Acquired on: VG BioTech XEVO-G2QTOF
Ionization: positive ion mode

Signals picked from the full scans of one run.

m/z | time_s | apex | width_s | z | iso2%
577.186 | 317 | 3.6e2 | 1 | - | -
208.073 | 317 | 4.2e2 | 2 | - | -
335.060 | 318 | 3.4e2 | 1 | - | -
191.145 | 319 | 5.2e2 | 1 | - | -
398.161 | 319 | 3.9e2 | 1 | - | -
138.126 | 320 | 4.6e2 | 1 | - | -
207.069 | 320 | 8.9e2 | 2 | - | -
169.980 | 320 | 5.2e2 | 1 | - | -
202.127 | 320 | 4.8e2 | 2 | - | -
110.022 | 320 | 4.4e2 | 1 | - | -
138.128 | 320 | 7.0e2 | 2 | - | -
252.109 | 320 | 6.1e2 | 2 | - | -
218.101 | 320 | 3.5e2 | 1 | - | -
112.019 | 320 | 4.2e2 | 1 | - | -
182.986 | 321 | 5.5e2 | 1 | - | -
154.990 | 321 | 5.5e2 | 6 | - | -
323.257 | 321 | 4.1e2 | 2 | - | -
576.176 | 321 | 8.1e2 | 1 | - | -
110.020 | 321 | 7.2e2 | 1 | - | -
574.167 | 322 | 3.8e2 | 1 | - | -
207.069 | 322 | 9.3e2 | 1 | - | -
171.993 | 322 | 4.0e2 | 1 | - | -
128.950 | 322 | 5.8e2 | 6 | - | -
182.987 | 323 | 6.0e2 | 1 | - | -
544.218 | 323 | 3.5e2 | 3 | - | -
323.260 | 323 | 3.3e2 | 3 | - | -
581.159 | 323 | 4.0e2 | 1 | - | -
154.986 | 324 | 3.9e2 | 1 | - | -
576.165 | 324 | 3.5e2 | 1 | - | -
335.061 | 325 | 6.3e2 | 3 | - | -
335.058 | 325 | 5.2e2 | 1 | - | -
189.091 | 325 | 5.2e2 | 1 | - | -
575.168 | 325 | 4.1e2 | 1 | - | -
192.146 | 325 | 6.8e2 | 3 | - | -
366.041 | 325 | 3.7e2 | 2 | - | -
182.984 | 326 | 5.0e2 | 4 | - | -
207.103 | 326 | 3.7e2 | 2 | - | -
317.050 | 326 | 4.0e2 | 2 | - | -
581.159 | 326 | 7.4e2 | 1 | - | -
366.035 | 326 | 4.2e2 | 2 | - | -
596.122 | 326 | 3.7e2 | 1 | - | -
162.103 | 326 | 3.4e2 | 0 | - | -
581.165 | 326 | 6.2e2 | 2 | 1 | -
163.111 | 326 | 6.6e2 | 2 | - | -
110.019 | 326 | 6.3e2 | 1 | - | -
507.194 | 327 | 4.5e2 | 1 | - | -
403.168 | 327 | 3.5e2 | 1 | - | -
526.198 | 327 | 5.8e2 | 1 | - | -
403.176 | 327 | 4.1e2 | 1 | - | -
279.094 | 327 | 3.7e2 | 1 | - | -
543.217 | 327 | 7.2e2 | 2 | - | -
596.106 | 327 | 4.1e2 | 1 | - | -
544.205 | 327 | 3.7e2 | 1 | - | -
581.159 | 327 | 3.7e2 | 1 | - | -
421.191 | 328 | 6.6e2 | 1 | - | -
421.179 | 328 | 3.9e2 | 1 | - | -
169.978 | 329 | 8.4e2 | 3 | - | -
199.987 | 329 | 3.3e2 | 1 | - | -
112.017 | 329 | 4.8e2 | 1 | - | -
182.985 | 329 | 4.6e2 | 3 | - | -
328.213 | 329 | 5.4e2 | 2 | - | -
328.208 | 330 | 4.7e2 | 1 | - | -
154.990 | 331 | 5.0e2 | 3 | - | -
207.141 | 331 | 3.8e2 | 2 | - | -
225.149 | 332 | 4.6e2 | 1 | - | -
154.990 | 332 | 4.3e2 | 1 | - | -
111.021 | 332 | 7.3e2 | 4 | - | -
182.985 | 332 | 5.4e2 | 1 | - | -
171.993 | 333 | 3.6e2 | 3 | - | -
154.991 | 333 | 5.6e2 | 2 | - | -
321.214 | 333 | 3.8e2 | 1 | - | -
154.994 | 333 | 4.5e2 | 1 | - | -
321.205 | 334 | 3.6e2 | 1 | - | -
182.986 | 334 | 5.7e2 | 5 | - | -
128.951 | 334 | 6.0e2 | 6 | - | -
110.021 | 334 | 6.8e2 | 3 | - | -
112.019 | 335 | 4.9e2 | 4 | - | -
191.147 | 338 | 5.8e2 | 1 | - | -
111.023 | 338 | 5.8e2 | 1 | - | -
154.991 | 339 | 5.3e2 | 1 | - | -
191.143 | 339 | 6.2e2 | 4 | - | -
112.018 | 340 | 4.1e2 | 1 | - | -
153.012 | 340 | 3.4e2 | 0 | - | -
154.993 | 340 | 4.9e2 | 1 | - | -
182.986 | 341 | 5.3e2 | 2 | - | -
128.951 | 342 | 6.1e2 | 3 | - | -
182.982 | 342 | 4.0e2 | 1 | - | -
181.123 | 343 | 6.2e2 | 3 | 1 | -
130.967 | 345 | 8.8e2 | 4 | - | -
199.989 | 345 | 3.4e2 | 2 | - | -
169.975 | 346 | 6.1e2 | 1 | - | -
182.982 | 346 | 4.6e2 | 2 | - | -
154.987 | 346 | 3.6e2 | 1 | - | -
110.020 | 347 | 7.4e2 | 1 | - | -
279.095 | 347 | 3.6e2 | 1 | - | -
113.963 | 350 | 3.5e2 | 1 | - | -
139.988 | 351 | 3.6e2 | 1 | - | -
112.017 | 351 | 3.4e2 | 1 | - | -
171.993 | 351 | 4.2e2 | 4 | - | -
184.983 | 351 | 3.9e2 | 1 | - | -
